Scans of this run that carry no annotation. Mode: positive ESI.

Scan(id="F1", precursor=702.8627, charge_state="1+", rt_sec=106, m_z=[90.9770, 158.9639, 226.9512, 294.9384, 362.9259, 430.9130], ab=[8, 15, 100, 6, 19, 5])

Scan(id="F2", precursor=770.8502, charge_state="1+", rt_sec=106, m_z=[90.9770, 158.9639, 226.9512, 294.9384, 362.9259, 430.9134], ab=[9, 14, 100, 5, 24, 11])

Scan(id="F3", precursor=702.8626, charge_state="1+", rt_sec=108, m_z=[90.9770, 158.9638, 226.9513, 294.9395, 362.9259, 430.9141, 465.6874, 546.5339], ab=[8, 16, 100, 8, 22, 6, 1, 1])

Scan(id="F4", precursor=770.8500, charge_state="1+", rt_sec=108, m_z=[75.0353, 90.9772, 158.9638, 226.9512, 294.9391, 362.9260, 418.5069, 430.9155, 501.8719, 504.8048, 528.1997, 537.1816, 591.9327, 603.1353], ab=[2, 5, 15, 100, 9, 30, 2, 12, 3, 2, 2, 2, 3, 3])

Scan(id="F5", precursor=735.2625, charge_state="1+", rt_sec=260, m_z=[82.9070, 89.9026, 175.0369, 335.1291, 365.2001, 385.1257, 423.8351, 423.8878, 428.3499, 500.2511, 670.6722, 735.2621], ab=[5, 6, 24, 24, 8, 7, 10, 8, 6, 7, 8, 100])

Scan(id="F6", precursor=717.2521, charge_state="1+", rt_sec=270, m_z=[147.9882, 159.1866, 175.0358, 253.0554, 266.9066, 294.0861, 325.1040, 325.1395, 335.1058, 335.1467, 415.1343, 418.7582, 423.8574, 717.2514], ab=[6, 5, 6, 6, 6, 7, 100, 9, 11, 18, 48, 6, 8, 62])

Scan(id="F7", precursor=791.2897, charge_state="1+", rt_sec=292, m_z=[62.0510, 143.0152, 174.0653, 175.0364, 333.1616, 335.1298, 395.2923, 411.1422, 549.4423, 623.7019, 644.0045, 746.2710, 791.2853], ab=[5, 6, 6, 8, 6, 20, 6, 9, 8, 7, 7, 12, 100])

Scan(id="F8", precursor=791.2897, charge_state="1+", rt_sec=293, m_z=[82.9003, 120.9557, 175.0370, 335.0902, 335.1276, 335.1904, 411.1408, 423.8574, 423.9125, 791.2881], ab=[7, 6, 15, 6, 21, 8, 9, 8, 10, 100])

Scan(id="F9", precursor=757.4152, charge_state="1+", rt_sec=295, m_z=[102.0331, 128.9041, 222.2474, 322.0239, 335.0960, 335.1311, 335.2770, 373.1974, 389.1931, 390.1978, 391.2096, 405.1875, 423.9071, 746.3178], ab=[4, 4, 4, 4, 4, 12, 5, 31, 86, 9, 100, 5, 6, 7])

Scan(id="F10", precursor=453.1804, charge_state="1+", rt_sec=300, m_z=[50.9765, 60.9449, 63.0671, 82.9062, 146.9677, 297.1841, 331.1210, 335.1231, 335.1615, 335.2394, 349.1329, 389.1631, 407.1700, 453.1773], ab=[4, 4, 4, 5, 5, 6, 39, 10, 16, 7, 32, 8, 12, 100])

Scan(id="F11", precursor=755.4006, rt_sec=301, m_z=[331.1557, 335.1055, 335.1476, 373.1959, 387.1771, 389.1931, 391.2086, 403.1724, 405.1870, 407.2036, 423.9675, 555.9905, 737.3571, 746.0919], ab=[1, 2, 3, 2, 24, 100, 39, 2, 3, 9, 1, 1, 2, 2])

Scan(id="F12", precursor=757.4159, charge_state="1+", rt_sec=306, m_z=[263.1048, 335.0233, 335.0604, 335.1331, 371.1824, 373.1985, 375.1754, 387.1816, 389.1930, 390.1969, 391.2085, 405.1884, 423.8619, 746.0141], ab=[1, 2, 5, 2, 4, 21, 2, 3, 100, 4, 50, 4, 2, 3])

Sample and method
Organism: Pinus strobus
Mass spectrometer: Orbitrap Fusion
Setting: botanical garden, adult live plants
Material: stem
Project: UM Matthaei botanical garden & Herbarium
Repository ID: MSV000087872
